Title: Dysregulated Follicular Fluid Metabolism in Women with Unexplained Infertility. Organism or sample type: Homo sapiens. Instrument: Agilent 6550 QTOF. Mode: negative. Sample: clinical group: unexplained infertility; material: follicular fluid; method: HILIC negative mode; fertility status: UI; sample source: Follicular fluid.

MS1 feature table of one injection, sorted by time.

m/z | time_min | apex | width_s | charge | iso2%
420.0967 | 10.83 | 4.6e2 | 24 | - | -
483.0518 | 10.83 | 4.0e2 | 21 | - | -
101.0219 | 10.83 | 4.0e2 | 21 | - | -
221.8980 | 10.86 | 5.7e2 | 201 | - | -
518.5575 | 10.86 | 5.5e2 | 104 | - | -
400.9963 | 10.86 | 5.0e2 | 62 | - | -
339.0292 | 10.86 | 4.6e2 | 39 | - | -
217.1034 | 10.86 | 4.0e2 | 28 | - | -
135.0435 | 10.86 | 4.0e2 | 47 | - | -
172.9541 | 10.91 | 1.1e3 | 169 | - | -
215.0212 | 10.91 | 8.2e2 | 30 | - | -
818.1330 | 10.91 | 6.2e2 | 189 | - | -
479.0621 | 10.91 | 6.0e2 | 88 | - | -
296.0265 | 10.91 | 5.3e2 | 18 | - | -
148.8594 | 10.91 | 3.2e2 | 48 | - | -
402.9920 | 10.91 | 3.0e2 | 33 | - | -
331.0641 | 10.96 | 1.5e3 | 318 | - | -
515.5561 | 10.96 | 1.3e3 | 149 | - | -
289.0625 | 10.96 | 7.5e2 | 113 | - | -
147.0056 | 10.96 | 7.4e2 | 36 | - | -
209.0252 | 10.96 | 5.6e2 | 131 | - | -
118.9777 | 10.96 | 5.4e2 | 68 | - | -
318.0892 | 10.96 | 4.4e2 | 21 | - | -
802.1377 | 10.96 | 4.4e2 | 18 | - | -
493.5596 | 10.96 | 3.7e2 | 15 | - | -
516.0514 | 11.01 | 1.2e3 | 84 | - | -
190.9949 | 11.01 | 6.9e2 | 73 | - | -
484.1101 | 11.01 | 6.7e2 | 94 | - | -
332.0650 | 11.01 | 6.5e2 | 47 | - | -
260.9140 | 11.01 | 5.5e2 | 121 | - | -
221.0622 | 11.01 | 5.4e2 | 132 | - | -
132.8968 | 11.01 | 5.1e2 | 24 | - | -
330.0754 | 11.01 | 4.6e2 | 36 | - | -
263.1004 | 11.01 | 4.5e2 | 54 | - | -
428.0659 | 11.03 | 5.0e2 | 58 | - | -
408.0633 | 11.03 | 4.9e2 | 22 | - | -
261.8871 | 11.03 | 4.5e2 | 57 | - | -
437.0753 | 11.07 | 6.8e2 | 11 | - | -
165.0175 | 11.07 | 6.0e2 | 35 | - | -
370.0250 | 11.07 | 5.8e2 | 97 | - | -
717.0873 | 11.07 | 4.5e2 | 44 | - | -
242.1716 | 11.07 | 4.3e2 | 60 | - | -
267.0070 | 11.07 | 4.0e2 | 18 | - | -
344.0361 | 11.07 | 3.6e2 | 11 | - | -
386.0657 | 11.12 | 6.8e2 | 41 | - | -
318.0559 | 11.12 | 6.4e2 | 37 | - | -
472.0598 | 11.12 | 6.1e2 | 68 | - | -
255.0144 | 11.12 | 5.9e2 | 21 | - | -
201.8285 | 11.12 | 5.6e2 | 21 | - | -
407.0786 | 11.12 | 5.4e2 | 65 | - | -
161.0403 | 11.12 | 5.0e2 | 18 | - | -
367.1130 | 11.12 | 5.0e2 | 11 | - | -
574.2694 | 11.12 | 3.8e2 | 15 | - | -
481.0619 | 11.12 | 3.7e2 | 21 | - | -
225.0393 | 11.17 | 1.1e3 | 56 | - | -
174.0533 | 11.17 | 9.4e2 | 33 | - | -
480.0690 | 11.17 | 7.2e2 | 30 | - | -
415.0960 | 11.17 | 5.9e2 | 25 | - | -
617.2923 | 11.19 | 9.2e2 | 632 | - | -
295.0250 | 11.19 | 6.2e2 | 73 | - | -
383.1785 | 11.19 | 5.8e2 | 26 | - | -
369.0989 | 11.19 | 4.7e2 | 23 | - | -
525.5623 | 11.19 | 4.3e2 | 33 | - | -
471.0637 | 11.19 | 4.1e2 | 22 | - | -
396.0967 | 11.19 | 3.5e2 | 30 | - | -
134.0159 | 11.21 | 8.0e2 | 52 | - | -
176.8316 | 11.21 | 6.9e2 | 15 | - | -
617.0613 | 11.21 | 6.7e2 | 21 | - | -
450.5627 | 11.21 | 5.9e2 | 41 | - | -
260.8120 | 11.21 | 5.5e2 | 85 | - | -
170.8328 | 11.21 | 4.4e2 | 13 | - | -
229.0310 | 11.21 | 4.1e2 | 26 | - | -
339.1130 | 11.21 | 3.7e2 | 13 | - | -
179.0156 | 11.21 | 3.6e2 | 12 | - | -
399.1065 | 11.21 | 2.9e2 | 15 | - | -
442.0647 | 11.22 | 1.4e3 | 205 | 2 | -
457.0677 | 11.22 | 6.3e2 | 23 | - | -
140.0325 | 11.22 | 5.0e2 | 23 | - | -
299.0752 | 11.22 | 4.6e2 | 22 | - | -
431.1658 | 11.27 | 7.7e2 | 163 | - | -
321.0694 | 11.27 | 7.1e2 | 47 | - | -
297.0766 | 11.27 | 5.8e2 | 22 | - | -
245.0378 | 11.27 | 5.0e2 | 26 | - | -
404.1335 | 11.27 | 4.2e2 | 24 | - | -
411.0666 | 11.27 | 3.9e2 | 13 | - | -
138.8556 | 11.27 | 3.8e2 | 13 | - | -
163.0189 | 11.32 | 1.0e3 | 20 | - | -
443.0880 | 11.32 | 9.7e2 | 64 | - | -
191.0150 | 11.32 | 8.1e2 | 64 | - | -
437.0704 | 11.32 | 7.5e2 | 51 | - | -
378.0872 | 11.32 | 6.2e2 | 58 | - | -
211.9692 | 11.32 | 4.6e2 | 139 | - | -
215.0256 | 11.37 | 8.1e2 | 54 | - | -
425.0835 | 11.37 | 6.9e2 | 35 | - | -
343.1040 | 11.37 | 4.8e2 | 70 | - | -
237.0536 | 11.37 | 4.2e2 | 17 | - | -
502.5677 | 11.37 | 4.2e2 | 35 | - | -
270.9345 | 11.37 | 3.9e2 | 14 | - | -
165.0357 | 11.38 | 9.3e2 | 77 | - | -
375.0931 | 11.38 | 8.7e2 | 71 | - | -
458.0658 | 11.38 | 8.2e2 | 20 | - | -
158.9743 | 11.38 | 5.3e2 | 45 | - | -
270.0354 | 11.38 | 5.1e2 | 38 | - | -
339.0256 | 11.38 | 4.5e2 | 19 | - | -
401.1207 | 11.38 | 4.1e2 | 14 | - | -
182.0415 | 11.38 | 3.3e2 | 18 | - | -
163.0010 | 11.40 | 1.0e3 | 67 | - | -
501.0589 | 11.40 | 5.2e2 | 77 | - | -
493.5600 | 11.40 | 4.3e2 | 14 | - | -
444.0829 | 11.40 | 4.2e2 | 17 | - | -
386.1451 | 11.40 | 3.1e2 | 6 | - | -
236.1012 | 11.40 | 2.7e2 | 12 | - | -
451.5696 | 11.42 | 8.2e2 | 75 | 2 | -
460.1610 | 11.42 | 3.9e2 | 10 | - | -
475.1727 | 11.42 | 3.4e2 | 23 | - | -
450.0604 | 11.46 | 9.9e2 | 29 | - | -
261.8076 | 11.46 | 9.0e2 | 259 | - | -
177.9076 | 11.46 | 7.7e2 | 55 | - | -
330.0769 | 11.46 | 6.2e2 | 21 | - | -
408.0672 | 11.46 | 4.4e2 | 23 | - | -
481.2198 | 11.46 | 3.7e2 | 25 | - | -
548.0753 | 11.46 | 3.6e2 | 16 | - | -
237.0565 | 11.51 | 5.1e2 | 19 | - | -
611.1348 | 11.51 | 4.6e2 | 17 | - | -
255.2286 | 11.51 | 4.2e2 | 47 | - | -
339.1186 | 11.51 | 3.8e2 | 17 | - | -
272.9315 | 11.51 | 3.6e2 | 35 | - | -
367.1118 | 11.51 | 3.0e2 | 26 | - | -
391.0942 | 11.56 | 9.6e2 | 6 | - | -
518.0566 | 11.56 | 8.5e2 | 84 | - | -
250.0676 | 11.56 | 6.3e2 | 22 | - | -
354.1372 | 11.56 | 5.8e2 | 12 | - | -
442.0970 | 11.56 | 5.7e2 | 12 | - | -
314.1415 | 11.56 | 5.2e2 | 106 | - | -
215.0644 | 11.56 | 5.1e2 | 12 | - | -
164.0304 | 11.56 | 4.6e2 | 17 | - | -
344.0341 | 11.56 | 3.6e2 | 37 | - | -
402.9926 | 11.56 | 3.0e2 | 14 | - | -
473.0643 | 11.58 | 1.3e3 | 279 | - | -
270.9358 | 11.58 | 6.6e2 | 24 | - | -
488.1581 | 11.58 | 5.1e2 | 82 | - | -
485.1743 | 11.58 | 4.6e2 | 36 | - | -
363.1326 | 11.58 | 4.2e2 | 35 | - | -
312.9014 | 11.58 | 3.8e2 | 24 | - | -
179.8366 | 11.58 | 3.7e2 | 40 | - | -
238.9088 | 11.58 | 3.6e2 | 20 | - | -
634.0634 | 11.58 | 3.4e2 | 32 | - | -
428.1200 | 11.60 | 4.8e2 | 73 | - | -
424.0889 | 11.60 | 4.0e2 | 26 | - | -
176.9453 | 11.61 | 1.3e3 | 203 | - | -
144.8659 | 11.61 | 8.5e2 | 163 | - | -
525.0553 | 11.61 | 6.5e2 | 35 | - | -
185.0511 | 11.61 | 5.5e2 | 34 | - | -
362.0913 | 11.61 | 4.4e2 | 22 | - | -
840.1385 | 11.61 | 3.5e2 | 25 | - | -
150.8854 | 11.66 | 8.0e2 | 232 | - | -
256.0542 | 11.66 | 6.9e2 | 51 | - | -
473.5654 | 11.66 | 6.8e2 | 217 | - | -
458.0701 | 11.66 | 5.1e2 | 23 | - | -
237.0527 | 11.66 | 4.5e2 | 17 | - | -
457.1825 | 11.66 | 4.1e2 | 35 | - | -
263.8830 | 11.66 | 3.8e2 | 38 | - | -
349.0815 | 11.66 | 3.5e2 | 43 | - | -
774.1471 | 11.66 | 3.2e2 | 28 | - | -
141.0630 | 11.70 | 1.3e3 | 202 | - | -
391.0903 | 11.70 | 1.0e3 | 60 | - | -
442.5667 | 11.70 | 1.0e3 | 31 | - | -
335.9229 | 11.70 | 1.0e3 | 444 | - | -
164.9230 | 11.70 | 7.6e2 | 194 | - | -
203.7950 | 11.70 | 6.9e2 | 32 | - | -
368.0286 | 11.70 | 6.9e2 | 67 | - | -
218.0627 | 11.70 | 6.5e2 | 80 | - | -
147.0064 | 11.70 | 5.5e2 | 27 | - | -
273.0339 | 11.70 | 5.1e2 | 23 | - | -
187.0658 | 11.70 | 4.4e2 | 20 | - | -
481.0571 | 11.70 | 4.2e2 | 38 | - | -
332.0658 | 11.70 | 4.0e2 | 19 | - | -
364.0727 | 11.70 | 3.9e2 | 46 | - | -
399.1084 | 11.70 | 3.8e2 | 32 | - | -
360.0987 | 11.76 | 6.8e2 | 44 | - | -
134.0162 | 11.76 | 6.7e2 | 38 | - | -
487.5549 | 11.76 | 5.4e2 | 12 | - | -
452.0738 | 11.76 | 5.4e2 | 17 | - | -
186.0373 | 11.76 | 4.7e2 | 38 | - | -
383.1723 | 11.76 | 4.5e2 | 12 | - | -
149.0057 | 11.76 | 4.5e2 | 27 | - | -
130.9945 | 11.76 | 4.3e2 | 128 | - | -
325.0555 | 11.76 | 3.9e2 | 36 | - | -
138.8563 | 11.76 | 3.7e2 | 19 | - | -
537.0249 | 11.76 | 3.6e2 | 20 | - | -
277.0809 | 11.76 | 3.3e2 | 12 | - | -
243.0566 | 11.76 | 3.2e2 | 22 | - | -
256.8169 | 11.78 | 1.1e3 | 454 | - | -
298.0281 | 11.78 | 7.4e2 | 68 | - | -
425.0784 | 11.78 | 6.6e2 | 64 | - | -
234.9839 | 11.78 | 4.3e2 | 11 | - | -
263.1014 | 11.78 | 4.2e2 | 9 | - | -
397.1663 | 11.78 | 3.9e2 | 30 | - | -
111.0402 | 11.78 | 3.6e2 | 15 | - | -
258.8141 | 11.79 | 1.2e3 | 231 | - | -
146.0413 | 11.79 | 7.0e2 | 99 | - | -
369.0902 | 11.79 | 4.3e2 | 30 | - | -
110.0222 | 11.79 | 3.9e2 | 11 | - | -
203.8278 | 11.79 | 3.7e2 | 38 | - | -
463.0708 | 11.79 | 3.4e2 | 21 | - | -
483.0518 | 11.79 | 3.1e2 | 21 | - | -
225.0391 | 11.81 | 1.1e3 | 93 | - | -
215.0622 | 11.81 | 7.7e2 | 34 | - | -
296.0267 | 11.81 | 6.2e2 | 19 | - | -
201.8300 | 11.81 | 5.6e2 | 167 | - | -
309.0415 | 11.81 | 5.5e2 | 15 | - | -
250.0669 | 11.81 | 5.3e2 | 21 | - | -
433.1662 | 11.81 | 5.1e2 | 54 | - | -
422.0689 | 11.81 | 4.8e2 | 17 | - | -
526.0622 | 11.81 | 4.5e2 | 66 | - | -
496.0618 | 11.81 | 4.2e2 | 20 | - | -
198.8690 | 11.81 | 3.4e2 | 30 | - | -
128.0078 | 11.85 | 1.3e3 | 23 | - | -
222.8374 | 11.85 | 1.1e3 | 231 | - | -
186.8694 | 11.85 | 9.9e2 | 245 | - | -
192.9588 | 11.85 | 5.0e2 | 349 | - | -
330.0738 | 11.85 | 4.7e2 | 22 | - | -
334.1376 | 11.85 | 4.4e2 | 38 | - | -
283.0375 | 11.85 | 4.1e2 | 23 | - | -
457.0664 | 11.85 | 4.0e2 | 22 | - | -
255.0462 | 11.85 | 3.5e2 | 24 | - | -
323.0205 | 11.85 | 3.0e2 | 15 | - | -
140.0314 | 11.85 | 2.7e2 | 14 | - | -
277.0484 | 11.90 | 7.2e2 | 78 | - | -
306.0557 | 11.90 | 5.8e2 | 34 | - | -
268.0797 | 11.90 | 4.8e2 | 38 | - | -
318.0548 | 11.90 | 4.8e2 | 16 | - | -
352.1124 | 11.90 | 4.5e2 | 29 | - | -
370.1064 | 11.90 | 4.2e2 | 15 | - | -
260.8083 | 11.90 | 3.9e2 | 24 | - | -
113.0189 | 11.90 | 3.8e2 | 21 | - | -
252.0127 | 11.90 | 3.8e2 | 23 | - | -
404.1331 | 11.90 | 3.5e2 | 12 | - | -
339.0276 | 11.90 | 3.4e2 | 18 | - | -
196.0301 | 11.95 | 6.1e2 | 65 | - | -
126.9012 | 11.95 | 4.7e2 | 56 | - | -
126.0261 | 11.95 | 4.4e2 | 41 | - | -
229.1149 | 11.95 | 4.0e2 | 32 | - | -
392.0883 | 11.95 | 3.7e2 | 23 | - | -
376.0908 | 11.95 | 3.4e2 | 33 | - | -
291.0265 | 11.97 | 8.2e2 | 77 | - | -
309.0455 | 11.97 | 5.1e2 | 17 | - | -
164.0311 | 11.97 | 4.2e2 | 34 | - | -
472.1550 | 11.97 | 4.0e2 | 68 | - | -
149.0419 | 11.99 | 1.2e3 | 21 | - | -
273.0311 | 11.99 | 9.0e2 | 26 | - | -
361.0939 | 11.99 | 8.9e2 | 111 | - | -
238.0462 | 11.99 | 6.6e2 | 74 | - | -
369.0970 | 11.99 | 5.4e2 | 36 | - | -
429.0737 | 11.99 | 5.2e2 | 65 | - | -
122.0218 | 11.99 | 4.9e2 | 18 | - | -
449.0888 | 11.99 | 4.4e2 | 38 | - | -
474.1611 | 11.99 | 4.3e2 | 24 | - | -
485.1768 | 11.99 | 4.3e2 | 52 | - | -
487.5605 | 11.99 | 4.1e2 | 28 | - | -
158.9753 | 12.00 | 4.9e2 | 131 | - | -
165.0152 | 12.00 | 4.8e2 | 26 | - | -
349.0772 | 12.00 | 3.5e2 | 35 | - | -
290.0606 | 12.05 | 1.2e3 | 82 | - | -
375.0961 | 12.05 | 7.3e2 | 26 | - | -
408.0634 | 12.05 | 4.3e2 | 17 | - | -
314.0252 | 12.05 | 3.8e2 | 15 | - | -
503.0779 | 12.05 | 3.6e2 | 10 | - | -
171.0144 | 12.09 | 8.5e2 | 112 | - | -
333.1019 | 12.09 | 6.6e2 | 87 | - | -
255.0142 | 12.09 | 5.4e2 | 11 | - | -
305.0600 | 12.09 | 4.0e2 | 21 | - | -
279.0654 | 12.09 | 4.0e2 | 48 | - | -
383.1748 | 12.09 | 3.9e2 | 8 | - | -
100.9234 | 12.09 | 3.4e2 | 18 | - | -
528.2195 | 12.14 | 4.7e2 | 12 | - | -
318.0872 | 12.14 | 3.5e2 | 16 | - | -
129.0511 | 12.14 | 3.2e2 | 21 | - | -
450.0606 | 12.16 | 7.7e2 | 14 | - | -
442.0953 | 12.16 | 5.5e2 | 39 | - | -
365.0428 | 12.16 | 3.9e2 | 29 | - | -
400.9968 | 12.16 | 3.6e2 | 33 | - | -
166.0481 | 12.16 | 3.5e2 | 18 | - | -
121.0263 | 12.16 | 2.7e2 | 33 | - | -
165.0379 | 12.18 | 8.5e2 | 11 | - | -
473.1696 | 12.18 | 5.8e2 | 123 | - | -
109.0271 | 12.18 | 4.2e2 | 21 | - | -
334.1367 | 12.18 | 3.7e2 | 21 | - | -
243.0566 | 12.18 | 3.4e2 | 12 | - | -
321.0720 | 12.19 | 7.4e2 | 20 | - | -
404.1368 | 12.19 | 3.9e2 | 16 | - | -
460.1613 | 12.19 | 3.0e2 | 43 | - | -
350.1167 | 12.24 | 1.1e3 | 185 | - | -
147.0238 | 12.24 | 9.7e2 | 15 | - | -
256.0541 | 12.24 | 6.3e2 | 147 | - | -
245.0371 | 12.24 | 4.4e2 | 23 | - | -
263.1010 | 12.24 | 4.4e2 | 30 | - | -
275.1002 | 12.24 | 3.9e2 | 11 | - | -
560.1886 | 12.24 | 3.4e2 | 22 | - | -
436.0707 | 12.28 | 8.3e2 | 27 | - | -
375.0922 | 12.28 | 6.1e2 | 16 | - | -
209.0611 | 12.28 | 6.0e2 | 28 | - | -
191.0157 | 12.28 | 5.7e2 | 35 | - | -
179.8369 | 12.28 | 3.9e2 | 14 | - | -
153.0174 | 12.28 | 3.7e2 | 19 | - | -
399.1072 | 12.33 | 3.1e2 | 9 | - | -
273.0345 | 12.35 | 6.1e2 | 22 | - | -
270.9341 | 12.35 | 4.6e2 | 35 | - | -
198.9500 | 12.37 | 5.2e2 | 59 | - | -
332.9104 | 12.37 | 4.2e2 | 23 | - | -
401.1247 | 12.37 | 4.1e2 | 68 | - | -
574.2709 | 12.37 | 3.0e2 | 25 | - | -
217.8451 | 12.38 | 1.5e3 | 270 | - | -
387.0947 | 12.38 | 4.0e2 | 34 | - | -
219.0435 | 12.38 | 3.9e2 | 76 | - | -
217.0289 | 12.44 | 6.9e2 | 24 | - | -
261.8872 | 12.44 | 5.3e2 | 102 | - | -
231.9259 | 12.44 | 4.9e2 | 69 | - | -
290.0817 | 12.47 | 8.1e2 | 22 | - | -
215.0234 | 12.47 | 8.0e2 | 39 | - | -
134.0157 | 12.47 | 6.7e2 | 11 | - | -
309.0710 | 12.47 | 6.1e2 | 17 | - | -
245.0919 | 12.47 | 5.8e2 | 37 | - | -
432.1302 | 12.52 | 5.9e2 | 63 | - | -
260.8094 | 12.52 | 4.7e2 | 18 | - | -
473.0594 | 12.54 | 6.5e2 | 14 | - | -
147.0052 | 12.54 | 6.4e2 | 38 | - | -
236.9835 | 12.56 | 6.1e2 | 81 | - | -
397.1650 | 12.56 | 4.4e2 | 26 | - | -
268.0777 | 12.56 | 4.0e2 | 15 | - | -
234.9854 | 12.56 | 4.0e2 | 20 | - | -
208.9095 | 12.57 | 4.9e2 | 11 | - | -
433.0607 | 12.57 | 4.8e2 | 19 | - | -
270.0361 | 12.57 | 3.9e2 | 39 | - | -
457.1814 | 12.57 | 3.5e2 | 25 | - | -
129.0510 | 12.57 | 3.2e2 | 16 | - | -
332.0630 | 12.57 | 3.1e2 | 12 | - | -
298.0272 | 12.62 | 8.0e2 | 13 | - | -
360.0983 | 12.62 | 5.0e2 | 23 | - | -
200.0519 | 12.62 | 4.2e2 | 29 | - | -
295.0255 | 12.62 | 4.2e2 | 15 | - | -
424.0882 | 12.62 | 3.8e2 | 59 | - | -
229.1137 | 12.62 | 2.7e2 | 12 | - | -
198.8037 | 12.65 | 1.5e3 | 358 | - | -
365.0427 | 12.65 | 5.1e2 | 11 | - | -
502.2059 | 12.65 | 3.5e2 | 15 | - | -
118.9772 | 12.65 | 3.5e2 | 33 | - | -
103.9171 | 12.65 | 3.2e2 | 21 | - | -
618.2966 | 12.65 | 3.0e2 | 18 | - | -
253.8213 | 12.70 | 1.1e3 | 183 | - | -
165.8325 | 12.70 | 1.0e3 | 134 | - | -
350.1128 | 12.70 | 7.0e2 | 9 | - | -
255.0111 | 12.70 | 4.9e2 | 40 | - | -
650.0616 | 12.70 | 4.4e2 | 23 | - | -
325.0568 | 12.70 | 4.1e2 | 15 | - | -
480.0709 | 12.70 | 2.6e2 | 12 | - | -
289.0631 | 12.72 | 7.9e2 | 78 | - | -
179.0501 | 12.72 | 7.7e2 | 21 | - | -
334.1372 | 12.72 | 4.5e2 | 42 | - | -
404.1356 | 12.72 | 4.5e2 | 18 | - | -
187.9375 | 12.72 | 4.0e2 | 53 | - | -
135.8915 | 12.72 | 2.7e2 | 15 | - | -
412.1072 | 12.74 | 5.8e2 | 216 | - | -
358.0133 | 12.74 | 3.9e2 | 19 | - | -
399.1061 | 12.74 | 3.1e2 | 26 | - | -
390.1144 | 12.75 | 6.6e2 | 25 | - | -
194.9020 | 12.75 | 3.7e2 | 7 | - | -
223.0403 | 12.77 | 3.9e2 | 14 | - | -
162.0384 | 12.77 | 3.7e2 | 10 | - | -
402.1247 | 12.82 | 6.9e2 | 47 | - | -
501.0617 | 12.82 | 3.7e2 | 38 | - | -
263.1002 | 12.82 | 3.6e2 | 16 | - | -
179.8366 | 12.82 | 3.5e2 | 22 | - | -
263.8828 | 12.82 | 2.9e2 | 16 | - | -
350.1171 | 12.85 | 9.7e2 | 35 | - | -
321.0679 | 12.85 | 6.2e2 | 27 | - | -
330.0739 | 12.85 | 6.0e2 | 41 | - | -
298.0300 | 12.85 | 6.0e2 | 74 | - | -
442.5659 | 12.85 | 3.6e2 | 17 | - | -
402.9899 | 12.85 | 2.9e2 | 17 | - | -
636.0501 | 12.85 | 2.8e2 | 12 | - | -
217.0326 | 12.90 | 5.8e2 | 25 | - | -
277.0462 | 12.90 | 5.1e2 | 33 | - | -
218.0583 | 12.90 | 4.2e2 | 11 | - | -
473.0649 | 12.92 | 6.8e2 | 140 | - | -
419.0674 | 12.92 | 5.3e2 | 17 | - | -
153.0169 | 12.92 | 4.0e2 | 18 | - | -
318.0545 | 12.92 | 3.7e2 | 21 | - | -
318.0870 | 12.92 | 3.4e2 | 10 | - | -
428.1193 | 12.92 | 3.1e2 | 16 | - | -
196.0308 | 12.94 | 4.9e2 | 19 | - | -
311.1631 | 12.94 | 3.7e2 | 63 | - | -
270.0365 | 12.94 | 3.5e2 | 21 | - | -
481.2220 | 12.94 | 3.5e2 | 19 | - | -
291.0310 | 12.95 | 7.8e2 | 7 | - | -
188.0521 | 12.95 | 6.4e2 | 63 | - | -
309.1680 | 12.95 | 4.5e2 | 16 | - | -
209.0601 | 12.95 | 4.0e2 | 19 | - | -
122.0216 | 12.95 | 3.9e2 | 130 | - | -
121.0264 | 12.95 | 3.1e2 | 7 | - | -
